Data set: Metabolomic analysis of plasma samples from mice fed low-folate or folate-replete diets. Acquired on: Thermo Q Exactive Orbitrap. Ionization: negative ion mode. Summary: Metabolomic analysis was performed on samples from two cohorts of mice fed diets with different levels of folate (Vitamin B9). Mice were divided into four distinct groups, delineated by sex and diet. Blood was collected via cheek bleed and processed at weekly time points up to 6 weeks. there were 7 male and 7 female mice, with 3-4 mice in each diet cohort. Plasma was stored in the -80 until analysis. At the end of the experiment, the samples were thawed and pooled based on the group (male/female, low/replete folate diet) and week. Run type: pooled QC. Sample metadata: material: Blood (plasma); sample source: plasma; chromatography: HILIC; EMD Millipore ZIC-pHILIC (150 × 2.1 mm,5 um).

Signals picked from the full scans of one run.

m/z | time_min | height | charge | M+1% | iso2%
126.020 | 6.64 | 3.6e4 | - | - | -
249.008 | 6.64 | 2.5e4 | - | - | -
139.077 | 6.64 | 2.3e4 | - | - | -
172.966 | 6.64 | 2.1e4 | - | - | -
271.120 | 6.64 | 1.9e4 | - | - | -
260.130 | 6.64 | 1.8e4 | - | - | -
545.119 | 6.64 | 1.8e4 | - | - | -
243.099 | 6.66 | 1.9e4 | - | - | -
296.878 | 6.66 | 1.7e4 | - | - | -
242.079 | 6.68 | 4.8e4 | - | - | -
430.837 | 6.68 | 3.3e4 | - | - | -
99.020 | 6.68 | 2.0e4 | - | - | -
240.088 | 6.68 | 2.0e4 | - | - | -
144.031 | 6.70 | 7.3e4 | - | - | -
166.048 | 6.70 | 2.8e4 | - | - | -
395.091 | 6.70 | 2.4e4 | - | - | -
166.049 | 6.70 | 2.2e4 | - | - | -
216.922 | 6.70 | 1.8e4 | - | - | -
94.978 | 6.72 | 3.3e4 | - | - | -
633.178 | 6.72 | 1.5e4 | - | - | -
251.166 | 6.74 | 1.9e4 | - | - | -
234.159 | 6.74 | 1.8e4 | - | - | -
250.037 | 6.76 | 4.2e4 | - | - | -
212.076 | 6.76 | 2.1e4 | - | - | -
82.961 | 6.76 | 1.9e4 | - | - | -
298.957 | 6.78 | 6.5e4 | - | - | -
303.120 | 6.78 | 4.4e4 | - | - | -
202.969 | 6.78 | 3.3e4 | - | - | -
370.979 | 6.78 | 2.8e4 | - | - | -
178.055 | 6.78 | 1.9e4 | - | - | -
178.935 | 6.78 | 1.8e4 | - | - | -
212.093 | 6.78 | 1.6e4 | - | - | -
159.103 | 6.78 | 1.6e4 | - | - | -
552.820 | 6.78 | 1.6e4 | - | - | -
300.987 | 6.80 | 9.0e4 | - | - | -
223.009 | 6.80 | 8.7e4 | - | - | -
173.057 | 6.80 | 5.7e4 | - | - | -
308.078 | 6.80 | 3.6e4 | - | - | -
125.991 | 6.80 | 3.4e4 | - | - | -
454.912 | 6.80 | 2.8e4 | - | - | -
293.001 | 6.80 | 2.7e4 | - | - | -
241.010 | 6.80 | 2.3e4 | - | - | -
196.073 | 6.80 | 2.1e4 | - | - | -
172.929 | 6.80 | 1.8e4 | - | - | -
203.055 | 6.80 | 1.7e4 | - | - | -
203.042 | 6.80 | 1.5e4 | - | - | -
327.131 | 6.82 | 1.4e5 | - | - | -
185.043 | 6.82 | 9.9e4 | - | - | -
79.957 | 6.82 | 7.3e4 | - | - | -
378.964 | 6.82 | 2.5e4 | - | - | -
344.017 | 6.82 | 2.2e4 | - | - | -
164.984 | 6.82 | 2.1e4 | - | - | -
289.017 | 6.82 | 1.9e4 | - | - | -
122.976 | 6.82 | 1.7e4 | - | - | -
301.006 | 6.84 | 1.3e5 | - | - | -
345.013 | 6.84 | 8.9e4 | - | - | -
172.001 | 6.84 | 3.2e4 | - | - | -
299.990 | 6.84 | 3.1e4 | - | - | -
318.998 | 6.84 | 3.0e4 | - | - | -
71.014 | 6.84 | 2.6e4 | - | - | -
225.077 | 6.84 | 2.3e4 | - | - | -
164.117 | 6.84 | 2.1e4 | - | - | -
150.056 | 6.84 | 2.1e4 | - | - | -
366.995 | 6.84 | 2.0e4 | - | - | -
138.056 | 6.84 | 1.8e4 | - | - | -
471.010 | 6.84 | 1.7e4 | - | - | -
459.295 | 6.84 | 1.7e4 | - | - | -
105.056 | 6.84 | 1.6e4 | - | - | -
113.025 | 6.86 | 6.6e4 | - | - | -
93.046 | 6.86 | 5.8e4 | - | - | -
222.013 | 6.86 | 2.7e4 | - | - | -
387.999 | 6.86 | 1.8e4 | - | - | -
278.929 | 6.86 | 1.7e4 | - | - | -
83.014 | 6.86 | 1.7e4 | - | - | -
461.063 | 6.86 | 1.7e4 | - | - | -
234.934 | 6.88 | 4.9e4 | - | - | -
236.932 | 6.88 | 4.2e4 | - | - | -
267.035 | 6.88 | 3.3e4 | - | - | -
172.008 | 6.88 | 2.8e4 | - | - | -
125.025 | 6.88 | 2.4e4 | - | - | -
97.030 | 6.88 | 2.3e4 | - | - | -
328.156 | 6.88 | 1.6e4 | - | - | -
167.072 | 6.88 | 1.6e4 | - | - | -
210.078 | 6.88 | 1.5e4 | - | - | -
359.881 | 6.90 | 3.4e4 | - | - | -
418.848 | 6.90 | 2.8e4 | - | - | -
374.150 | 6.90 | 2.0e4 | - | - | -
91.040 | 6.90 | 1.6e4 | - | - | -
145.087 | 6.90 | 1.6e4 | - | - | -
180.067 | 6.90 | 1.6e4 | - | - | -
151.077 | 6.90 | 1.5e4 | - | - | -
216.100 | 6.92 | 7.1e4 | - | - | -
167.035 | 6.92 | 2.6e4 | - | - | -
362.002 | 6.92 | 2.2e4 | - | - | -
227.129 | 6.92 | 1.7e4 | - | - | -
176.057 | 6.92 | 1.5e4 | - | - | -
219.165 | 6.92 | 1.5e4 | - | - | -
125.900 | 6.94 | 1.4e5 | - | - | -
153.031 | 6.94 | 1.2e5 | - | - | -
207.831 | 6.94 | 7.5e4 | - | - | -
230.104 | 6.94 | 3.4e4 | - | - | -
114.902 | 6.94 | 2.7e4 | - | - | -
226.997 | 6.94 | 2.3e4 | - | - | -
173.093 | 6.94 | 2.2e4 | - | - | -
371.067 | 6.94 | 1.9e4 | - | - | -
223.109 | 6.94 | 1.9e4 | - | - | -
412.826 | 6.94 | 1.9e4 | - | - | -
183.042 | 6.94 | 1.9e4 | - | - | -
246.930 | 6.94 | 1.8e4 | - | - | -
74.025 | 6.94 | 1.5e4 | - | - | -
312.012 | 6.96 | 9.5e4 | - | - | -
265.045 | 6.96 | 3.7e4 | - | - | -
240.144 | 6.96 | 1.9e4 | - | - | -
146.083 | 6.98 | 1.0e5 | - | - | -
155.047 | 6.98 | 1.0e5 | - | - | -
221.067 | 6.98 | 7.5e4 | - | - | -
320.048 | 6.98 | 1.9e4 | - | - | -
199.098 | 7.00 | 4.9e4 | - | - | -
172.966 | 7.00 | 2.6e4 | - | - | -
194.083 | 7.00 | 2.2e4 | - | - | -
396.168 | 7.00 | 1.9e4 | - | - | -
185.869 | 7.00 | 1.8e4 | - | - | -
414.847 | 7.00 | 1.6e4 | - | - | -
172.952 | 7.02 | 2.3e4 | - | - | -
158.046 | 7.02 | 2.1e4 | - | - | -
161.010 | 7.02 | 1.8e4 | - | - | -
498.833 | 7.02 | 1.5e4 | - | - | -
534.810 | 7.04 | 2.1e4 | - | - | -
124.052 | 7.04 | 1.5e4 | - | - | -
632.176 | 7.06 | 4.1e4 | - | - | -
412.075 | 7.06 | 3.5e4 | - | - | -
215.068 | 7.06 | 3.1e4 | - | - | -
312.973 | 7.06 | 1.9e4 | - | - | -
195.940 | 7.06 | 1.6e4 | - | - | -
265.093 | 7.08 | 2.1e4 | - | - | -
211.135 | 7.08 | 2.0e4 | - | - | -
381.863 | 7.08 | 1.9e4 | - | - | -
438.866 | 7.08 | 1.8e4 | - | - | -
280.237 | 7.08 | 1.6e4 | - | - | -
247.138 | 7.08 | 1.5e4 | - | - | -
103.999 | 7.10 | 9.2e4 | - | - | -
293.115 | 7.10 | 7.7e4 | - | - | -
155.002 | 7.10 | 2.5e4 | - | - | -
166.041 | 7.10 | 2.2e4 | - | - | -
436.830 | 7.10 | 2.0e4 | - | - | -
120.046 | 7.10 | 1.9e4 | - | - | -
327.110 | 7.10 | 1.5e4 | - | - | -
128.072 | 7.12 | 3.2e4 | - | - | -
255.172 | 7.12 | 2.2e4 | - | - | -
278.929 | 7.12 | 2.1e4 | - | - | -
143.047 | 7.12 | 1.9e4 | - | - | -
306.077 | 7.12 | 1.9e4 | - | - | -
242.177 | 7.12 | 1.8e4 | - | - | -
193.087 | 7.12 | 1.7e4 | - | - | -
139.040 | 7.12 | 1.7e4 | - | - | -
126.905 | 7.12 | 1.6e4 | - | - | -
82.030 | 7.12 | 1.6e4 | - | - | -
421.042 | 7.14 | 2.1e4 | - | - | -
271.120 | 7.14 | 1.7e4 | - | - | -
188.057 | 7.14 | 1.5e4 | - | - | -
197.082 | 7.16 | 2.4e4 | - | - | -
234.042 | 7.16 | 1.7e4 | - | - | -
168.079 | 7.16 | 1.5e4 | - | - | -
327.160 | 7.18 | 7.9e4 | - | - | -
217.109 | 7.18 | 4.2e4 | - | - | -
296.051 | 7.18 | 2.4e4 | - | - | -
417.976 | 7.18 | 1.7e4 | - | - | -
281.113 | 7.18 | 1.5e4 | - | - | -
327.986 | 7.20 | 3.0e4 | - | - | -
292.034 | 7.20 | 2.5e4 | - | - | -
291.037 | 7.20 | 2.3e4 | - | - | -
139.015 | 7.20 | 2.2e4 | - | - | -
210.078 | 7.20 | 1.9e4 | - | - | -
186.078 | 7.20 | 1.9e4 | - | - | -
551.958 | 7.20 | 1.8e4 | - | - | -
262.029 | 7.22 | 1.8e4 | - | - | -
222.927 | 7.22 | 1.7e4 | - | - | -
251.166 | 7.22 | 1.7e4 | - | - | -
150.056 | 7.22 | 1.5e4 | - | - | -
149.046 | 7.24 | 8.3e4 | - | - | -
390.951 | 7.24 | 4.7e4 | - | - | -
294.994 | 7.24 | 3.1e4 | - | - | -
94.993 | 7.24 | 2.4e4 | - | - | -
414.847 | 7.24 | 1.8e4 | - | - | -
248.925 | 7.26 | 3.6e4 | - | - | -
250.923 | 7.26 | 2.5e4 | - | - | -
78.967 | 7.26 | 2.4e4 | - | - | -
284.025 | 7.26 | 2.3e4 | - | - | -
305.177 | 7.26 | 1.7e4 | - | - | -
321.896 | 7.26 | 1.7e4 | - | - | -
390.982 | 7.28 | 2.9e4 | - | - | -
360.878 | 7.28 | 2.3e4 | - | - | -
398.862 | 7.28 | 2.1e4 | - | - | -
184.968 | 7.28 | 1.9e4 | - | - | -
372.972 | 7.30 | 4.7e4 | - | - | -
250.073 | 7.30 | 3.3e4 | - | - | -
282.085 | 7.32 | 8.3e4 | - | - | -
355.099 | 7.32 | 5.3e4 | - | - | -
181.037 | 7.32 | 2.2e4 | - | - | -
319.068 | 7.34 | 2.8e4 | - | - | -
